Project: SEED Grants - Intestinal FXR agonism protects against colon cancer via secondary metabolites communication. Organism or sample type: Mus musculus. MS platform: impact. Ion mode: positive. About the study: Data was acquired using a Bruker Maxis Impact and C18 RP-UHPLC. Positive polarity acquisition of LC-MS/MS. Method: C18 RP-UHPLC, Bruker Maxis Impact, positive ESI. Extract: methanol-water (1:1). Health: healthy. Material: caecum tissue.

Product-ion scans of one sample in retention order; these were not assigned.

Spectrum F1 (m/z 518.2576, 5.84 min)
{182.095, 1}
{183.103, 2}
{196.112, 11}
{197.118, 100}
{198.122, 13}

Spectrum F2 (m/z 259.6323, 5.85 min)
{115.051, 5}
{117.988, 4}
{118.077, 3}
{119.079, 5}
{132.043, 4}
{134.073, 4}
{143.075, 5}
{144.085, 4}
{151.092, 4}
{158.075, 4}
{166.077, 4}
{169.090, 7}
{170.091, 4}
{173.108, 4}
{182.094, 20}
{183.102, 100}
{184.108, 11}
{196.115, 5}
{197.120, 19}
{198.128, 5}
{202.113, 4}
{203.129, 4}
{205.143, 4}
{210.918, 4}
{211.925, 4}
{226.898, 5}
{249.141, 4}
{255.035, 3}

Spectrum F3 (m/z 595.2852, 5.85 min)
{93.074, 6}
{97.066, 6}
{105.071, 6}
{108.090, 6}
{109.106, 7}
{127.040, 6}
{130.063, 5}
{163.154, 9}
{175.154, 6}
{197.118, 12}
{211.135, 11}
{221.090, 12}
{243.210, 15}
{254.895, 6}
{255.096, 5}
{297.168, 5}
{301.134, 7}
{302.139, 25}
{304.159, 7}
{335.258, 100}
{336.261, 10}
{343.176, 6}
{390.653, 6}
{398.349, 7}
{399.332, 5}
{474.235, 7}
{559.380, 9}
{593.283, 14}

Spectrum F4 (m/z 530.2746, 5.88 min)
{91.048, 1}
{125.094, 1}
{142.027, 1}
{145.099, 1}
{179.093, 6}
{182.100, 2}
{183.104, 5}
{184.086, 1}
{184.108, 1}
{197.123, 1}
{198.090, 6}
{199.097, 58}
{200.101, 6}
{210.093, 3}
{211.095, 15}
{211.130, 3}
{232.135, 1}
{254.116, 10}
{255.124, 100}
{256.126, 21}
{356.120, 1}
{465.183, 1}
{519.735, 1}
{527.350, 1}

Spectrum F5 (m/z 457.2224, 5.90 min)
{105.036, 1}
{107.089, 2}
{121.100, 2}
{131.073, 1}
{132.102, 2}
{133.111, 2}
{136.123, 1}
{140.062, 2}
{149.070, 2}
{175.036, 2}
{177.134, 2}
{182.098, 3}
{183.102, 44}
{184.087, 100}
{185.091, 10}
{186.092, 2}
{192.121, 2}
{196.115, 2}
{197.119, 5}
{201.161, 2}
{211.135, 16}
{231.211, 2}
{250.845, 2}
{256.079, 2}
{256.979, 2}
{265.154, 2}
{285.107, 2}
{348.947, 2}

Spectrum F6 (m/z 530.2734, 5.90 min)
{142.026, 2}
{182.094, 1}
{183.108, 2}
{183.179, 2}
{191.106, 1}
{197.121, 2}
{198.092, 6}
{199.098, 63}
{200.100, 7}
{210.929, 1}
{211.131, 3}
{215.181, 1}
{225.118, 1}
{237.126, 1}
{240.124, 1}
{245.135, 2}
{254.118, 6}
{255.124, 100}
{256.129, 16}
{257.103, 1}
{273.063, 1}
{299.128, 2}
{362.061, 1}
{389.284, 1}
{409.093, 1}
{450.217, 2}
{495.297, 2}
{528.353, 2}

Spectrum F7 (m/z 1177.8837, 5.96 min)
{339.268, 6}
{340.271, 1}
{357.279, 100}
{358.282, 26}
{359.285, 3}
{375.289, 17}
{376.293, 4}
{393.300, 2}
{767.582, 3}
{768.584, 1}
{785.592, 14}
{786.596, 7}
{787.599, 2}

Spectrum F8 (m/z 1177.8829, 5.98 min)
{195.138, 1}
{243.211, 1}
{339.267, 6}
{340.272, 2}
{355.263, 2}
{357.278, 100}
{358.282, 26}
{359.284, 3}
{373.272, 2}
{375.290, 14}
{376.293, 3}
{393.302, 2}
{767.581, 2}
{783.577, 1}
{785.594, 8}
{786.594, 4}
{787.599, 1}

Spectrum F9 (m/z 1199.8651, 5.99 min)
{120.080, 4}
{121.078, 2}
{126.054, 3}
{129.104, 5}
{136.078, 2}
{186.084, 2}
{235.107, 2}
{383.183, 2}
{391.181, 2}
{413.265, 89}
{414.267, 20}
{415.281, 100}
{416.285, 32}
{417.285, 2}
{419.196, 2}
{433.293, 28}
{434.297, 6}
{520.225, 2}
{715.754, 2}
{805.566, 4}
{807.587, 9}
{808.580, 5}
{809.558, 2}
{844.520, 2}
{921.169, 2}
{945.539, 2}
{979.864, 2}
{1003.749, 2}

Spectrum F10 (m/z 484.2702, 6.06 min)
{196.112, 16}
{197.118, 100}
{198.122, 16}
{199.125, 1}
{210.127, 12}
{211.134, 100}
{212.138, 18}
{213.142, 1}
{359.173, 1}
{466.260, 2}
{469.247, 6}
{470.250, 2}
{484.270, 62}

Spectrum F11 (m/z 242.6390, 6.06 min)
{91.061, 1}
{119.076, 2}
{155.083, 2}
{157.086, 2}
{162.056, 2}
{163.061, 6}
{163.099, 1}
{164.071, 2}
{166.076, 2}
{167.093, 1}
{170.095, 2}
{181.090, 2}
{182.095, 3}
{183.104, 4}
{195.107, 1}
{196.113, 17}
{197.118, 100}
{197.169, 2}
{198.121, 19}
{199.124, 3}
{208.097, 2}
{210.129, 2}
{211.134, 9}
{212.142, 4}

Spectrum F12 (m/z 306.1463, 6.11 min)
{194.082, 23}
{201.093, 15}
{202.098, 30}
{203.099, 10}
{208.102, 9}
{209.106, 48}
{210.115, 23}
{215.102, 9}
{216.116, 78}
{217.122, 44}
{218.127, 6}
{223.123, 38}
{225.122, 13}
{230.129, 8}
{232.108, 11}
{236.129, 7}
{237.122, 27}
{238.118, 8}
{239.114, 10}
{240.123, 7}
{246.125, 100}
{246.985, 6}
{247.133, 23}
{253.134, 17}
{255.128, 15}
{267.131, 7}
{276.134, 55}
{283.149, 7}

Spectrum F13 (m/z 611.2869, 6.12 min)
{95.081, 3}
{101.066, 2}
{123.122, 2}
{125.097, 3}
{147.089, 3}
{151.109, 2}
{183.102, 18}
{184.113, 2}
{197.121, 2}
{208.080, 3}
{209.079, 10}
{210.128, 2}
{276.821, 2}
{294.169, 3}
{295.176, 2}
{325.247, 2}
{337.272, 7}
{340.176, 8}
{376.210, 2}
{431.230, 2}
{515.741, 2}
{539.792, 2}
{550.408, 2}
{551.275, 4}
{552.283, 3}
{553.278, 3}
{591.377, 2}
{611.286, 100}

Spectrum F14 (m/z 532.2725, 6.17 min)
{196.111, 3}
{197.119, 24}
{198.120, 2}
{210.127, 6}
{211.134, 100}
{212.137, 16}
{213.143, 1}
{440.280, 9}
{441.282, 4}
{484.269, 3}
{485.267, 2}
{532.273, 4}

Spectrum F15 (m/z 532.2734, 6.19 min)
{183.100, 1}
{196.114, 5}
{197.118, 33}
{198.121, 4}
{210.128, 11}
{211.134, 100}
{212.137, 15}
{213.139, 1}
{439.276, 2}
{440.280, 10}
{441.278, 3}
{484.265, 4}
{485.273, 1}
{529.369, 1}
{532.273, 3}

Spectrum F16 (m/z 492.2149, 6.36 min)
{118.068, 1}
{145.099, 2}
{149.099, 1}
{157.115, 2}
{179.094, 2}
{183.100, 2}
{185.074, 2}
{187.145, 1}
{188.092, 1}
{197.118, 4}
{207.183, 1}
{211.131, 2}
{216.061, 6}
{217.062, 100}
{218.064, 11}
{219.061, 22}
{219.177, 1}
{220.059, 2}
{223.154, 2}
{234.932, 2}
{274.133, 1}
{331.109, 1}
{335.193, 2}
{348.685, 2}
{352.117, 2}
{354.118, 1}
{451.215, 1}
{483.272, 1}

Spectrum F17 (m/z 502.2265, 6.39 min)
{182.096, 4}
{183.103, 29}
{184.106, 4}
{213.059, 1}
{214.067, 7}
{215.069, 1}
{228.084, 9}
{229.090, 100}
{230.093, 15}
{231.089, 4}
{455.230, 1}

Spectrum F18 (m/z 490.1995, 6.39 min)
{159.064, 1}
{181.089, 1}
{216.057, 11}
{217.064, 100}
{218.066, 14}
{219.060, 24}
{220.062, 3}

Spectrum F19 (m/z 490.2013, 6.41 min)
{134.029, 2}
{181.084, 1}
{183.102, 4}
{197.121, 4}
{216.058, 10}
{217.063, 100}
{218.065, 12}
{219.062, 21}
{223.074, 1}
{487.374, 1}

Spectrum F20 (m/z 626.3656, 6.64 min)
{100.081, 2}
{197.110, 2}
{204.975, 2}
{211.135, 2}
{225.021, 2}
{227.984, 1}
{248.916, 2}
{248.988, 2}
{289.947, 2}
{292.303, 4}
{309.951, 2}
{333.020, 2}
{335.961, 2}
{394.973, 2}
{397.953, 2}
{414.980, 3}
{415.985, 3}
{456.986, 3}
{477.001, 4}
{477.985, 4}
{478.985, 2}
{541.009, 15}
{542.020, 3}
{559.023, 4}
{622.030, 5}
{623.032, 100}
{624.035, 38}
{626.364, 2}

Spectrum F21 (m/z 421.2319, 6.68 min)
{91.057, 6}
{95.078, 6}
{125.966, 5}
{128.062, 6}
{135.006, 6}
{146.982, 64}
{148.986, 5}
{151.005, 5}
{157.105, 5}
{173.992, 6}
{202.872, 6}
{203.045, 10}
{205.119, 6}
{219.177, 9}
{221.057, 29}
{223.035, 6}
{232.150, 6}
{247.207, 6}
{253.756, 6}
{273.035, 6}
{275.178, 6}
{321.149, 48}
{322.143, 8}
{325.120, 5}
{334.095, 5}
{355.268, 7}
{375.216, 8}
{421.230, 100}

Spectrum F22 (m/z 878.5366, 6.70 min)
{101.073, 18}
{104.109, 20}
{111.100, 8}
{126.055, 12}
{147.073, 9}
{173.184, 9}
{183.102, 16}
{197.117, 100}
{198.124, 23}
{199.098, 9}
{201.095, 10}
{211.135, 47}
{211.174, 12}
{217.136, 9}
{231.099, 10}
{350.142, 10}
{355.274, 8}
{388.128, 9}
{397.698, 10}
{486.171, 9}
{570.348, 9}
{604.621, 9}
{657.526, 8}
{665.857, 9}
{682.356, 9}
{683.162, 10}
{714.872, 8}
{829.947, 9}

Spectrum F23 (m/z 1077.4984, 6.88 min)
{88.058, 4}
{120.080, 7}
{134.022, 5}
{136.063, 5}
{140.074, 4}
{167.067, 5}
{199.181, 6}
{204.086, 8}
{211.135, 100}
{212.138, 5}
{241.108, 5}
{342.146, 5}
{372.160, 4}
{435.904, 5}
{482.242, 7}
{503.252, 4}
{554.223, 4}
{562.667, 5}
{597.321, 5}
{602.625, 6}
{724.407, 19}
{725.400, 8}
{791.126, 4}
{791.836, 4}
{942.083, 4}
{997.558, 13}
{998.537, 10}
{1015.897, 4}

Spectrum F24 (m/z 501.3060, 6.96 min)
{109.102, 2}
{119.049, 2}
{151.146, 1}
{184.069, 1}
{184.883, 1}
{188.075, 1}
{194.114, 4}
{195.110, 2}
{196.111, 14}
{197.119, 69}
{197.179, 1}
{198.123, 8}
{203.152, 1}
{210.128, 12}
{211.133, 100}
{212.138, 15}
{288.204, 2}
{294.829, 1}
{336.243, 1}
{367.776, 1}
{375.217, 2}
{409.113, 1}
{425.720, 1}
{479.182, 2}
{486.286, 1}
{499.165, 2}
{499.297, 1}
{501.307, 27}

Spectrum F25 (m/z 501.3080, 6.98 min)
{99.001, 6}
{105.067, 12}
{107.047, 7}
{121.101, 6}
{129.052, 6}
{157.066, 6}
{175.155, 6}
{179.106, 5}
{183.092, 9}
{186.947, 5}
{197.118, 100}
{198.122, 17}
{204.020, 6}
{210.130, 7}
{211.135, 67}
{212.138, 11}
{213.072, 5}
{258.860, 5}
{277.213, 6}
{291.123, 7}
{306.135, 5}
{349.137, 6}
{375.050, 6}
{385.374, 7}
{396.235, 7}
{446.156, 6}
{460.249, 5}
{476.348, 6}

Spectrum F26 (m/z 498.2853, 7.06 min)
{196.112, 4}
{197.118, 46}
{198.121, 8}
{210.127, 7}
{211.134, 100}
{212.137, 16}
{213.141, 1}
{225.149, 1}
{483.262, 2}
{498.285, 32}

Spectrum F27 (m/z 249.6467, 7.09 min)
{145.053, 2}
{146.061, 4}
{155.085, 2}
{166.090, 1}
{170.095, 1}
{177.078, 4}
{178.082, 1}
{181.084, 1}
{182.095, 4}
{183.104, 5}
{185.116, 2}
{195.104, 2}
{196.111, 12}
{197.118, 100}
{198.122, 14}
{210.104, 1}
{210.129, 2}
{211.133, 10}
{212.138, 2}

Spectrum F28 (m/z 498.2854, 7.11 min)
{196.112, 9}
{197.118, 57}
{198.122, 8}
{210.127, 14}
{211.134, 100}
{212.137, 16}
{213.141, 1}
{225.150, 1}
{483.262, 2}
{498.285, 25}

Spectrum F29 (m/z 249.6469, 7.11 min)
{107.085, 3}
{121.104, 2}
{145.052, 2}
{146.060, 5}
{155.047, 2}
{157.092, 2}
{161.054, 2}
{166.075, 4}
{170.089, 2}
{176.070, 3}
{177.077, 4}
{180.052, 2}
{181.087, 2}
{182.098, 3}
{182.122, 1}
{183.103, 5}
{192.868, 2}
{195.098, 2}
{196.113, 14}
{197.118, 100}
{197.190, 2}
{198.122, 12}
{210.129, 4}
{210.886, 2}
{211.135, 9}
{212.140, 3}
{221.896, 2}
{226.153, 2}

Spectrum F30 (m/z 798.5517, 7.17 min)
{182.099, 3}
{183.107, 3}
{197.119, 11}
{199.059, 2}
{211.135, 6}
{244.089, 2}
{264.268, 4}
{304.056, 2}
{308.299, 4}
{313.292, 2}
{326.306, 11}
{333.161, 2}
{355.254, 3}
{368.315, 3}
{407.189, 2}
{455.325, 4}
{518.498, 3}
{520.521, 3}
{521.509, 3}
{538.519, 100}
{539.521, 37}
{540.522, 3}
{541.532, 2}
{569.197, 2}
{570.286, 2}
{651.167, 2}
{750.062, 2}
{796.550, 2}

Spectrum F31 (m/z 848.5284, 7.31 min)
{95.083, 6}
{172.033, 8}
{182.099, 20}
{183.102, 100}
{184.073, 5}
{184.108, 23}
{185.127, 8}
{187.151, 7}
{211.132, 14}
{212.138, 8}
{225.113, 8}
{329.179, 6}
{394.256, 7}
{397.033, 6}
{434.657, 5}
{449.299, 5}
{470.959, 7}
{478.198, 6}
{535.338, 6}
{602.872, 7}
{630.097, 7}
{639.367, 7}
{648.451, 6}
{691.246, 5}
{763.706, 7}
{796.446, 5}
{814.715, 6}
{820.912, 6}

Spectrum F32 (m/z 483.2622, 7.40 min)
{90.979, 3}
{93.069, 3}
{135.002, 3}
{164.068, 3}
{183.102, 8}
{195.108, 5}
{196.109, 4}
{197.119, 23}
{198.123, 5}
{199.128, 3}
{210.127, 9}
{211.133, 100}
{212.140, 15}
{213.116, 3}
{274.146, 9}
{313.280, 3}
{339.188, 3}
{345.700, 3}
{346.192, 5}
{346.693, 16}
{347.195, 11}
{347.703, 3}
{348.199, 3}
{398.160, 11}
{399.167, 5}
{436.249, 3}
{481.252, 4}
{483.258, 17}

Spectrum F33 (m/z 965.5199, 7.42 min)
{136.075, 6}
{147.115, 6}
{197.124, 5}
{203.103, 5}
{210.125, 7}
{211.134, 100}
{212.137, 9}
{226.079, 5}
{229.148, 6}
{342.199, 5}
{492.221, 5}
{517.343, 4}
{550.271, 6}
{566.820, 5}
{590.228, 5}
{662.553, 5}
{667.494, 5}
{668.058, 4}
{676.597, 5}
{681.398, 4}
{688.281, 5}
{691.367, 5}
{692.376, 25}
{693.380, 14}
{800.619, 4}
{802.339, 5}
{938.495, 5}
{939.836, 5}

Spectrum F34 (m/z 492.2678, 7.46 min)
{87.066, 2}
{108.093, 2}
{115.040, 2}
{135.113, 1}
{181.091, 1}
{183.104, 24}
{184.105, 8}
{194.094, 3}
{195.103, 18}
{196.110, 6}
{197.117, 14}
{198.118, 2}
{210.128, 11}
{211.134, 100}
{211.178, 2}
{212.137, 13}
{213.146, 2}
{237.108, 1}
{243.150, 2}
{246.904, 1}
{269.144, 2}
{304.217, 1}
{355.704, 2}
{441.256, 2}
{442.257, 2}
{443.274, 2}
{468.240, 2}
{490.310, 2}

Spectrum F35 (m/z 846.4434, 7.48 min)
{109.065, 2}
{183.100, 2}
{186.079, 3}
{195.104, 3}
{196.109, 12}
{197.119, 100}
{198.121, 18}
{203.050, 2}
{211.139, 2}
{247.096, 2}
{354.244, 2}
{417.229, 2}
{418.180, 2}
{431.216, 2}
{436.293, 2}
{464.293, 2}
{539.977, 2}
{565.089, 2}
{573.307, 3}
{574.188, 2}
{624.843, 2}
{666.429, 2}
{668.700, 2}
{671.773, 2}
{681.449, 2}
{738.233, 3}
{777.990, 2}
{844.461, 2}

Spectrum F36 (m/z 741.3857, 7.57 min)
{159.064, 2}
{168.094, 1}
{182.107, 11}
{183.113, 21}
{184.115, 3}
{191.094, 2}
{198.101, 3}
{199.107, 11}
{200.113, 2}
{212.121, 7}
{213.124, 41}
{214.128, 7}
{325.143, 2}
{326.150, 3}
{358.179, 2}
{359.184, 2}
{452.222, 2}
{453.228, 21}
{454.235, 100}
{455.238, 34}
{456.245, 3}
{466.253, 2}
{467.243, 14}
{468.251, 68}
{469.252, 25}
{470.264, 3}
{599.282, 2}
{613.303, 2}

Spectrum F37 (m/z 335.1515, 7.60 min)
{131.000, 79}
{134.994, 31}
{140.985, 93}
{142.980, 50}
{143.000, 32}
{149.010, 64}
{151.006, 37}
{153.993, 60}
{154.999, 42}
{157.014, 47}
{161.009, 32}
{164.999, 28}
{165.018, 30}
{167.000, 60}
{168.988, 29}
{169.016, 67}
{170.995, 29}
{174.990, 44}
{176.987, 32}
{178.979, 24}
{183.031, 34}
{185.012, 100}
{186.998, 35}
{189.005, 88}
{191.001, 43}
{199.025, 30}
{201.003, 27}
{203.019, 31}

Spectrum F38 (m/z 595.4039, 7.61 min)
{84.082, 1}
{147.012, 1}
{188.985, 1}
{189.003, 1}
{219.214, 1}
{249.183, 2}
{266.927, 1}
{273.103, 1}
{317.178, 59}
{318.183, 13}
{318.914, 1}
{319.211, 2}
{321.226, 1}
{335.189, 100}
{335.340, 1}
{336.146, 1}
{336.194, 18}
{337.190, 4}
{337.218, 3}
{353.201, 10}
{354.204, 2}
{358.215, 1}
{370.693, 1}
{429.723, 1}
{480.268, 1}
{482.258, 1}
{575.349, 2}
{576.334, 3}

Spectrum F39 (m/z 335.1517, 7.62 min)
{116.985, 25}
{131.000, 88}
{132.993, 26}
{140.984, 100}
{142.982, 22}
{142.999, 33}
{148.989, 23}
{149.010, 45}
{151.005, 23}
{153.991, 41}
{154.999, 28}
{155.988, 31}
{157.015, 25}
{158.994, 33}
{165.019, 22}
{166.999, 62}
{169.015, 37}
{170.997, 31}
{174.990, 40}
{182.997, 34}
{183.030, 37}
{185.013, 61}
{189.006, 52}
{191.002, 38}
{201.014, 21}
{203.022, 33}
{209.011, 26}
{317.179, 48}

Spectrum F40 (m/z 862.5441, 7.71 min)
{155.090, 3}
{164.155, 2}
{173.132, 3}
{183.102, 4}
{185.073, 3}
{189.150, 3}
{196.114, 20}
{196.157, 3}
{197.119, 90}
{198.122, 14}
{210.127, 8}
{210.151, 4}
{211.133, 100}
{212.138, 14}
{213.140, 3}
{217.145, 3}
{284.163, 2}
{343.025, 2}
{357.099, 3}
{453.172, 2}
{521.280, 2}
{540.417, 3}
{549.305, 3}
{550.340, 3}
{585.674, 3}
{664.970, 3}
{755.439, 3}
{847.175, 3}

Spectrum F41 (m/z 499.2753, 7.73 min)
{194.094, 1}
{195.100, 2}
{196.111, 5}
{197.118, 47}
{198.123, 7}
{210.126, 22}
{211.134, 100}
{211.251, 1}
{212.137, 21}
{227.180, 1}
{242.119, 2}
{251.127, 2}
{283.153, 2}
{354.210, 1}
{362.712, 1}
{417.689, 1}
{481.249, 1}
{482.256, 17}
{483.258, 7}
{496.271, 2}

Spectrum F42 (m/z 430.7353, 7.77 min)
{131.085, 1}
{148.074, 2}
{159.066, 2}
{180.105, 1}
{189.162, 1}
{195.119, 1}
{196.110, 5}
{197.118, 10}
{198.123, 4}
{207.099, 2}
{210.129, 6}
{211.134, 100}
{211.264, 1}
{212.106, 1}
{212.137, 16}
{223.126, 1}
{224.118, 1}
{234.093, 4}
{235.097, 56}
{236.100, 10}
{237.113, 4}
{267.126, 1}
{280.136, 2}
{343.822, 1}
{345.167, 5}
{346.177, 1}
{377.144, 1}
{380.164, 2}

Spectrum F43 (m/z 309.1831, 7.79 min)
{132.032, 3}
{134.061, 5}
{155.081, 4}
{163.110, 3}
{180.866, 3}
{182.096, 4}
{196.112, 30}
{197.023, 3}
{197.118, 92}
{198.122, 12}
{200.859, 5}
{210.127, 22}
{211.135, 100}
{212.136, 29}
{218.086, 3}
{218.882, 3}
{219.869, 6}
{220.117, 3}
{220.887, 3}
{235.082, 4}
{237.137, 5}
{250.107, 9}
{263.113, 5}
{264.126, 5}
{265.135, 57}
{266.135, 21}
{278.106, 3}
{296.153, 5}

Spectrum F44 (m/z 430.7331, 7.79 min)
{105.069, 1}
{195.104, 2}
{197.117, 7}
{197.160, 2}
{198.118, 1}
{207.101, 2}
{209.121, 3}
{210.128, 9}
{211.134, 100}
{211.211, 3}
{212.138, 16}
{223.115, 3}
{224.104, 2}
{234.091, 5}
{235.098, 53}
{235.136, 2}
{235.187, 1}
{236.104, 11}
{237.112, 4}
{264.150, 2}
{267.137, 2}
{316.170, 1}
{317.174, 5}
{318.180, 2}
{345.170, 18}
{346.171, 5}
{355.262, 2}
{377.197, 4}

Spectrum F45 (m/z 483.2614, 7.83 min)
{133.103, 4}
{135.117, 5}
{138.132, 4}
{155.083, 6}
{157.101, 4}
{162.023, 7}
{167.006, 4}
{173.021, 5}
{177.995, 4}
{189.001, 5}
{191.046, 4}
{197.117, 100}
{198.126, 10}
{199.119, 4}
{207.216, 8}
{210.128, 9}
{211.134, 63}
{212.136, 11}
{225.043, 7}
{265.278, 4}
{326.150, 4}
{346.700, 6}
{347.201, 8}
{361.214, 4}
{386.809, 4}
{422.277, 5}
{481.254, 8}
{481.375, 7}

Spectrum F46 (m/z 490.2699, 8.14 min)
{178.085, 2}
{196.114, 3}
{197.117, 13}
{198.122, 1}
{210.128, 11}
{211.134, 100}
{212.137, 15}
{213.140, 2}
{288.162, 4}
{324.190, 1}
{339.184, 2}
{339.679, 1}
{346.695, 13}
{347.196, 10}
{347.699, 4}
{353.199, 2}
{353.702, 9}
{354.201, 4}
{356.185, 2}
{385.187, 1}
{398.161, 4}
{399.173, 2}
{412.178, 2}
{464.255, 1}
{481.246, 6}
{482.254, 40}
{483.255, 10}
{484.261, 3}

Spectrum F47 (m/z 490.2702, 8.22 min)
{192.061, 1}
{195.103, 3}
{196.113, 2}
{197.120, 6}
{210.130, 12}
{211.135, 100}
{212.138, 16}
{274.144, 1}
{328.189, 1}
{346.195, 2}
{346.692, 1}
{353.192, 2}
{353.703, 14}
{354.203, 7}
{385.194, 1}
{412.180, 5}
{413.176, 1}
{423.248, 1}
{436.247, 6}
{437.255, 3}
{438.260, 2}

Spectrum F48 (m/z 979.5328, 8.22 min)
{156.042, 2}
{159.037, 1}
{166.075, 2}
{168.098, 1}
{185.179, 1}
{194.123, 1}
{198.123, 1}
{210.128, 10}
{210.963, 1}
{211.134, 100}
{212.137, 16}
{249.073, 1}
{399.201, 2}
{431.732, 1}
{437.234, 1}
{439.310, 1}
{540.956, 1}
{594.175, 1}
{686.778, 1}
{704.415, 1}
{705.411, 1}
{706.393, 24}
{707.398, 15}
{708.396, 4}
{781.420, 1}
{798.563, 1}
{880.911, 1}
{979.531, 4}

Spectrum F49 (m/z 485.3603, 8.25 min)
{123.079, 2}
{156.055, 2}
{173.011, 2}
{179.089, 2}
{182.155, 2}
{183.100, 2}
{187.051, 2}
{191.104, 3}
{197.115, 12}
{213.160, 3}
{223.965, 2}
{229.130, 3}
{255.225, 3}
{256.262, 2}
{282.276, 3}
{288.267, 2}
{301.143, 2}
{324.250, 2}
{366.074, 2}
{454.716, 2}
{468.326, 2}
{469.268, 2}
{482.296, 2}
{483.297, 2}
{485.359, 100}

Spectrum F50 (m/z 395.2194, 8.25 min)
{116.975, 24}
{131.002, 23}
{148.961, 38}
{153.020, 23}
{155.023, 16}
{156.979, 27}
{159.010, 16}
{160.991, 17}
{161.011, 23}
{167.036, 22}
{170.994, 61}
{173.013, 46}
{174.990, 100}
{176.985, 35}
{177.004, 51}
{179.002, 16}
{181.051, 22}
{184.985, 16}
{185.010, 31}
{189.006, 97}
{191.001, 39}
{199.029, 20}
{203.025, 44}
{209.082, 22}
{213.044, 28}
{217.038, 18}
{327.162, 17}
{349.189, 17}

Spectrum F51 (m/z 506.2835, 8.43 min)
{106.069, 3}
{137.074, 3}
{147.080, 4}
{153.130, 4}
{165.120, 3}
{167.035, 3}
{170.993, 4}
{172.989, 3}
{195.102, 8}
{195.147, 3}
{196.114, 8}
{197.118, 64}
{198.127, 7}
{209.120, 6}
{210.127, 26}
{211.134, 100}
{212.134, 9}
{259.170, 5}
{263.041, 3}
{283.193, 4}
{285.135, 3}
{291.228, 3}
{339.216, 3}
{355.264, 4}
{362.708, 4}
{377.744, 3}
{496.269, 12}
{497.271, 4}
